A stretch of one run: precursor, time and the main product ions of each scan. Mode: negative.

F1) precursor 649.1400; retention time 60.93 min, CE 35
# S >40%
605.286
# M 10-40%
330.160
# W <10%
603.522 631.449 319.271 586.581 487.541 552.973 274.296 507.533 417.166 618.908 451.286 565.511 272.148 479.087 613.139 630.209

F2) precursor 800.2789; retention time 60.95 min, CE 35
# S >40%
782.324
# M 10-40%
781.471 671.323 738.297
# W <10%
764.379 506.253 452.240 470.252 756.456 323.114 254.072 488.198 755.293 602.355 584.145 288.114 670.399 408.255

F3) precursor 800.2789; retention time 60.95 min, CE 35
# S >40%
782.312 783.325
# M 10-40%
671.299
# W <10%
470.249 713.396 765.430 764.179 506.249 452.146 488.270 738.372 672.384 739.401 323.005 254.183 602.212 756.402 542.275

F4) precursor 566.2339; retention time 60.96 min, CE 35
# S >40%
272.194 308.120
# M 10-40%
254.112 548.311 522.319 293.256 210.179 179.116 486.383
# W <10%
380.409 422.382 469.439 306.061 270.046 470.683 417.399 437.516 557.496

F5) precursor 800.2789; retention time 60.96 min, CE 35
# S >40%
784.403 506.272 783.373
# M 10-40%
488.198 766.233 542.222 673.374 470.234
# W <10%
543.357 544.162 419.222 739.258 377.168 740.477 785.364 757.511 444.222 462.378

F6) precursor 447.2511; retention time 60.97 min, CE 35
# S >40%
167.074 403.246 401.318 429.377 309.308
# M 10-40%
185.068 211.184 381.395 261.306 402.496 283.162 351.025 375.452 427.264 387.425 411.344 415.353 247.228

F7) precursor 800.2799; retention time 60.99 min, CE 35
# S >40%
782.300 783.368
# M 10-40%
671.278
# W <10%
738.329 764.238 672.370 452.184 765.411 254.073 506.305 739.422 756.330 470.266 488.339 713.317 720.578 426.193 288.034

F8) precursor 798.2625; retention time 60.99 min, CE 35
# S >40%
780.311
# M 10-40%
754.426 669.217 506.253 779.675 470.281 736.355 452.135 488.197
# W <10%
762.230 718.356 383.163 753.754 323.046 582.198 377.171 254.111 781.139

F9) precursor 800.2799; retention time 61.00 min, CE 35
# S >40%
783.340 784.296
# M 10-40%
506.268 488.338 672.445
# W <10%
739.348 673.346 452.173 765.361 671.704 740.472 714.549 757.456 419.213 542.374 766.435 254.037 654.120

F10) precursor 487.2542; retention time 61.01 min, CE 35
# S >40%
441.243
# W <10%
443.247 381.263 469.556 311.958 391.348 418.992 333.126 442.320 399.061 450.238 433.378 282.923 400.082

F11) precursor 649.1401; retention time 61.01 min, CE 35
# S >40%
605.277
# M 10-40%
603.153 330.057 519.767
# W <10%
630.827 631.632 546.691 473.574 607.441 627.473 543.577 586.080 312.224 606.107 591.031 297.996 563.147 468.567

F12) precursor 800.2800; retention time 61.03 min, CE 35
# S >40%
782.319 783.318
# M 10-40%
671.282
# W <10%
738.337 764.345 672.355 506.246 713.356 452.218 739.320 653.255 584.209 254.142 470.256 488.230 383.275 419.346 602.270

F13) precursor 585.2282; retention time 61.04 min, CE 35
# S >40%
253.121
# M 10-40%
271.129 225.142
# W <10%
567.371 209.097 180.962 271.961 549.028 308.194 290.212

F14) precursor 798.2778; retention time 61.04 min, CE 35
# S >40%
780.332
# M 10-40%
669.401 506.326 754.288
# W <10%
736.354 762.336 452.311 470.153 488.242 254.069 711.353 651.250 718.342 486.214 341.144 327.073 323.162 600.361

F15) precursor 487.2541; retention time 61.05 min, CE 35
# S >40%
441.094
# M 10-40%
443.433
# W <10%
469.419 401.364 375.298 415.394 245.224 376.934 327.348 386.320 283.142 391.068 355.097 403.205 449.022

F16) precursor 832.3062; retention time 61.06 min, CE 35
# S >40%
814.342
# M 10-40%
800.376 813.478 770.365 703.321 685.359
# W <10%
796.481 799.628 452.156 745.334 542.324 680.476 444.403 662.363 470.324 706.578 254.235 408.422

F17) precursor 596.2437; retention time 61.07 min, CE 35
# S >40%
323.227 272.165
# M 10-40%
578.223 254.121 564.158
# W <10%
178.975 577.255 291.339 452.232 549.987 210.187 420.346 467.390 552.400 338.080 472.154 533.496

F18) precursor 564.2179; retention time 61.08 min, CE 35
# S >40%
272.103 270.122 269.025 520.358 546.319 254.115
# M 10-40%
275.164 291.202 308.356 502.313 306.126 532.122 484.279 432.357 178.989 420.231 528.402 378.266

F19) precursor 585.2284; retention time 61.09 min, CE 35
# S >40%
253.045
# M 10-40%
225.063 271.117
# W <10%
308.228 567.107 208.922 177.975 306.037 510.505 541.112 272.243 566.305

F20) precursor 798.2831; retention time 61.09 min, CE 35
# S >40%
780.277
# M 10-40%
669.241 754.340 470.259 506.232 736.378 452.286
# W <10%
762.360 254.165 651.279 488.265 326.944 711.396 323.114 582.323 426.313 486.161 408.272

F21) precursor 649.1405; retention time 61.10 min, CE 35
# S >40%
605.348
# M 10-40%
591.547
# W <10%
631.301 585.881 604.183 602.860 613.282 383.416 330.027 630.572 619.547 504.549 477.467 494.391 456.450 519.533

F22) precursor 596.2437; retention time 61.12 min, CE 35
# S >40%
323.185 272.114
# M 10-40%
254.016 578.240
# W <10%
291.140 564.268 210.118 338.266 560.026 552.382 444.361 237.172 546.006 247.079 374.035 533.238

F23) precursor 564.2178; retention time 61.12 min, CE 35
# S >40%
272.158 270.138 520.321 275.180 269.079
# M 10-40%
546.325 254.122 309.190 432.350 420.276 290.704 444.792 210.034 355.258 484.418 502.467
# W <10%
308.110 373.133

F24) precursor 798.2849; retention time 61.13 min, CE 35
# S >40%
780.313
# M 10-40%
506.215 669.408 736.368
# W <10%
754.389 488.223 470.387 651.380 762.250 254.176 486.294 452.234 600.270 504.225 710.245 582.386 434.222 383.121

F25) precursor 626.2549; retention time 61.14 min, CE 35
# S >40%
308.101 317.252
# M 10-40%
563.309 564.328 253.990 608.191
# W <10%
353.343 272.043 543.689 562.678 290.193 178.903 580.216

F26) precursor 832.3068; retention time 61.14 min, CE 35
# S >40%
814.311
# M 10-40%
703.325 745.261 800.380
# W <10%
383.426 787.906 796.358 813.306 506.386 634.448 770.441 323.064 685.278 684.227 272.213 680.188 365.949 308.176

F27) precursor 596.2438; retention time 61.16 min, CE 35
# S >40%
272.140 323.254
# M 10-40%
338.175 578.308 254.115 552.222
# W <10%
564.388 467.352 577.610 291.256 452.218 302.306 210.181 560.038 563.600 550.430 433.465 532.702

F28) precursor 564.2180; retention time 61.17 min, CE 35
# S >40%
272.203 270.169 269.145 546.236 520.274
# M 10-40%
254.151 275.242 306.097 432.207 291.220 385.251 502.320 308.214 309.291 394.369 484.408 420.409
# W <10%
179.049

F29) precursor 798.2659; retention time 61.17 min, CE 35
# S >40%
780.441
# M 10-40%
669.366 506.124 754.495 779.639 488.295 762.370 377.213 254.073 452.191 744.309
# W <10%
470.324 651.142 540.285 736.466 419.259 473.272 327.287

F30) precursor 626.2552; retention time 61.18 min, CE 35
# S >40%
308.214 317.213
# M 10-40%
563.259 564.415 608.052 254.150
# W <10%
290.067 497.211 179.109 272.113 608.674 585.845 306.201 582.378 589.559 289.167 381.209

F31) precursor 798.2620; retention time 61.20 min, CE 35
# S >40%
780.313 669.234
# M 10-40%
506.261 452.261 754.384 779.586 540.115 651.274 736.218 488.234 323.203
# W <10%
470.288 254.162 377.157 434.134 762.390 718.380 582.304

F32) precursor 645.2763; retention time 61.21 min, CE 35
# S >40%
601.382
# W <10%
449.234 467.475 419.246

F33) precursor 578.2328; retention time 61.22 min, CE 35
# S >40%
560.326 254.118 542.406 534.285
# M 10-40%
308.186 532.556 404.301 483.933 290.001 480.189 482.333 518.310 446.363 488.375 429.347 423.165 490.276 563.210

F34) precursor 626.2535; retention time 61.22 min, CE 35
# S >40%
308.240
# M 10-40%
563.296 317.272 564.208 254.046
# W <10%
608.214 272.033 606.998 353.254 496.936 581.854 290.071 551.956 341.208 579.613 538.357

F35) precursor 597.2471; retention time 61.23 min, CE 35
# S >40%
272.090 323.270
# M 10-40%
273.109 324.328 338.225 578.486 254.099 579.273 339.183
# W <10%
291.286 565.283 255.225 553.465 466.871 253.130 524.382 577.877 535.290

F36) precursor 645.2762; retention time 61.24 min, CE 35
# S >40%
601.473
# W <10%
627.405

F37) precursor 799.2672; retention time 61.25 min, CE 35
# S >40%
780.347 781.312
# M 10-40%
506.221 669.372 540.204 762.412 670.377 488.325 452.313 754.184 408.405 507.262 582.349 486.246 736.310 755.295
# W <10%
470.371 487.691

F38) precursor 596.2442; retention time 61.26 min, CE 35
# S >40%
272.163 323.232
# M 10-40%
324.240 579.204 338.127 339.116 273.071 254.156 578.181 565.315
# W <10%
563.555 210.135 270.897 547.463 179.011 253.036 468.448 467.488

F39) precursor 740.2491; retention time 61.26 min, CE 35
# S >40%
722.209
# M 10-40%
704.153 308.158 696.005 680.078 660.577 650.220
# W <10%
566.294 692.351 471.386 710.180 696.619 722.824 678.358 564.102 306.285 441.417 622.542

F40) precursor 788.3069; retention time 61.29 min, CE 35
# S >40%
638.258 308.220
# M 10-40%
756.143 562.275 315.251
# W <10%
620.294 770.379 290.251 606.042 596.550 254.102 724.099 778.650 272.176 457.122 757.602 509.308 327.243

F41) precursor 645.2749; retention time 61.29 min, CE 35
# S >40%
601.412

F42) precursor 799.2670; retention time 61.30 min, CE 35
# S >40%
780.228 781.277 506.055 540.197
# M 10-40%
670.223 504.303 669.318 541.247 754.538 755.353 507.282 452.414 377.321 489.329 471.280 522.312 762.211 486.294

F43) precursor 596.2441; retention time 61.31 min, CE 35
# S >40%
271.991 323.176 338.133
# M 10-40%
324.260 579.377 339.258 273.159 254.079 578.348 553.261 302.129 552.409
# W <10%
253.091 255.056 453.083 179.063 569.092 325.261

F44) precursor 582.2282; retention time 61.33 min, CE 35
# S >40%
272.114 309.232 564.237 306.173 308.072 254.049
# M 10-40%
538.407 545.704 290.106 453.362
# W <10%
210.105 343.341 452.068 536.127 325.280 550.453 546.570 566.502

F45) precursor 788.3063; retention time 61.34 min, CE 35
# S >40%
638.245 308.179
# M 10-40%
756.201 562.365 315.246 770.248
# W <10%
290.058 620.131 545.798 519.684 588.479 450.425 512.433 651.325 690.577 760.375 724.335 497.362

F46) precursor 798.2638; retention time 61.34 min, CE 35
# S >40%
780.422 781.326 540.194 669.189
# M 10-40%
506.233 670.154 470.320 488.197 541.173 504.227 754.332 452.132 755.336 507.224 377.297 489.191 505.254 327.180

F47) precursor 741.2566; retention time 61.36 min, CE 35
# S >40%
405.246 725.256 449.206
# M 10-40%
707.239 699.360 484.178 431.386 308.111 413.080 387.112 535.275 482.885 645.174 403.298 614.074 625.867 361.238
# W <10%
713.338

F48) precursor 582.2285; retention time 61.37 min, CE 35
# S >40%
309.188 272.155 564.179 254.029 308.031
# M 10-40%
306.339 538.300 210.052 179.136 453.360 520.513 519.584 536.434 290.225 546.267 376.117
# W <10%
233.094 226.085

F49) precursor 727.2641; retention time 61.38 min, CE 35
# S >40%
449.191 709.190 405.318
# M 10-40%
233.135 369.329 468.229 673.421 361.298 387.192 277.147 325.298 404.656 306.093 378.102 598.336
# W <10%
691.321 475.181 431.144

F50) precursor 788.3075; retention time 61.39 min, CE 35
# S >40%
638.390
# M 10-40%
308.279 756.166 562.599 315.012
# W <10%
742.168 753.958 724.207 685.257 741.003 744.679 770.670 713.349 771.845 242.074 289.933 620.033 769.938

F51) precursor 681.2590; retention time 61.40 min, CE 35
# S >40%
405.199 663.203
# M 10-40%
423.235 388.111
# W <10%
637.418 308.227 369.346 334.080 387.084 645.147 268.213 351.236 646.422

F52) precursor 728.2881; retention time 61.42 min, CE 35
# S >40%
470.247 308.151 449.185
# M 10-40%
709.287 405.186 380.297 710.347 450.273 566.362
# W <10%
361.230 452.236 277.239 638.263 254.130 406.291 691.237 272.178 431.212

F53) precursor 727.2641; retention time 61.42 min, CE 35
# S >40%
449.309 709.311 405.224
# M 10-40%
468.146 306.230 361.284 387.146 431.213 708.419 369.178
# W <10%
232.951 475.250 691.356 448.500 598.200 682.894 276.274 673.315

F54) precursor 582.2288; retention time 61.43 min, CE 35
# S >40%
309.320 272.044 306.139 254.181 564.126
# M 10-40%
308.043 538.054 453.241 545.936 520.334 549.997 376.284 454.141 292.317 484.429
# W <10%
535.322 291.291 362.090

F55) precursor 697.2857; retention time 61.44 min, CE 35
# S >40%
511.392
# M 10-40%
679.292 483.421
# W <10%
481.402 444.264 678.418 635.567 489.321 653.474 621.241 415.272 565.463 406.236 611.221 550.216 547.566 601.531 563.317

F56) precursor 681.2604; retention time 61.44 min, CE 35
# S >40%
405.086 663.157
# M 10-40%
423.233
# W <10%
308.187 388.156 369.246 637.350 351.234 334.099 370.235 486.923 352.207 599.130 533.953 646.449

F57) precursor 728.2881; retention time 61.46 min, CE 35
# S >40%
470.235 308.096 449.202
# M 10-40%
709.248 405.219 380.240 566.313 710.355
# W <10%
450.227 272.162 361.152 362.136 378.151 254.180 638.208 691.348 452.219 277.291

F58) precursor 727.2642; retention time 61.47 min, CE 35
# S >40%
449.138 405.180 709.291
# M 10-40%
468.162 306.200 361.039 431.228 708.213 387.245 691.268 277.181
# W <10%
369.165 413.207 469.147 673.235 233.128 378.303 325.273

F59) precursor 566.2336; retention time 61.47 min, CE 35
# S >40%
272.164 308.162 254.134
# M 10-40%
548.085 293.234 179.046 470.133 210.122 522.445
# W <10%
530.190 437.379 306.162 422.396 335.235 477.934 290.010 494.534 270.165

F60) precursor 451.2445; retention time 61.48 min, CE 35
# S >40%
299.099 433.271
# M 10-40%
241.061 434.362 145.051
# W <10%
281.197 375.340 223.229 282.127 357.277 419.248 401.242 407.446 267.178 240.111

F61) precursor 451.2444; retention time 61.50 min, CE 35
# S >40%
299.152 433.273
# M 10-40%
241.129 434.246 223.127 144.984
# W <10%
281.141 375.313 261.317 282.208 357.311 402.366

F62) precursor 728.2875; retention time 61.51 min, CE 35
# S >40%
470.174 308.142
# M 10-40%
380.172 566.222
# W <10%
710.277 450.229 254.092 452.260 272.102 290.071 638.358 449.180 378.240 471.311 405.452 360.192 362.281 406.362

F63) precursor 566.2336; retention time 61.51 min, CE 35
# S >40%
308.206 272.208 254.136
# M 10-40%
548.243 293.148 210.050 522.486
# W <10%
519.956 179.058 521.583 470.299 486.383 512.185 437.248 443.401 303.200 318.383 332.207

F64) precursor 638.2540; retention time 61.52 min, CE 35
# S >40%
380.212
# W <10%
344.120 362.223 251.021 594.415 326.204 620.344

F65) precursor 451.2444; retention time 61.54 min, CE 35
# S >40%
299.214 433.241
# M 10-40%
241.133 434.212
# W <10%
375.378 223.177 281.139 145.040 282.251 267.107 401.181 357.252 402.271 261.221 419.214 240.166

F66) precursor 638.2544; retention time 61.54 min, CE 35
# S >40%
380.121
# M 10-40%
344.217
# W <10%
362.111 251.162 326.195 215.091

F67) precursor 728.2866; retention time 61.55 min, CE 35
# S >40%
470.169 308.143
# M 10-40%
380.224 566.290
# W <10%
452.203 710.215 638.318 272.245 378.124 290.087 254.147 450.254 360.080 362.277 449.159 405.323 406.175

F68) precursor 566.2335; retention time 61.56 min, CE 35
# S >40%
272.185 308.144 254.129
# M 10-40%
293.077 548.293 210.209 179.066 486.289 437.207 469.430
# W <10%
290.083 522.370 270.100 434.265 479.468 547.657 419.499 530.245

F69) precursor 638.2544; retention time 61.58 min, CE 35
# S >40%
380.156
# W <10%
344.273 362.209 251.115 620.234 326.241

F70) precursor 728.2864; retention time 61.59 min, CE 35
# S >40%
470.194 308.126
# M 10-40%
380.263 566.219
# W <10%
452.188 272.172 378.199 254.152 710.239 290.106 638.246 362.212 449.149 360.142 450.251

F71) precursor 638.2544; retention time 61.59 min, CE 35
# S >40%
380.193 381.194
# W <10%
344.152 345.264 621.331 595.323 215.046 251.191 326.250

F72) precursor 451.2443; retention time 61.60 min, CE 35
# S >40%
299.169 433.281
# M 10-40%
434.297 300.200 241.111
# W <10%
145.136 223.123 281.175 375.289 435.202 282.225 402.228 357.331 267.220 419.356 240.130 376.329 242.186

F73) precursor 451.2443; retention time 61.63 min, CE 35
# S >40%
299.184 433.267
# M 10-40%
434.257 241.146
# W <10%
300.266 145.127 281.155 223.151 375.335 282.206 419.292 357.306 402.247 261.230 267.161 401.194 435.305

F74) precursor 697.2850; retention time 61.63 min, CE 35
# S >40%
511.448
# M 10-40%
679.335 593.475 678.440
# W <10%
568.268 438.205 661.320 617.542 674.122 495.331 568.913 463.186 659.566 321.110 662.587 474.479 600.529 521.995

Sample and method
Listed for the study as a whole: Petroselinum crispum, blank sample
Instrument: LTQ-FT (Thermo Fisher Scientific)
This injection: treatment: cultivation shelf grown, 34S labeled; tissue: root; organism: Petroselinum crispum; cultivar: Paramount
Dataset: LC-MS analysis of parsley
Accession: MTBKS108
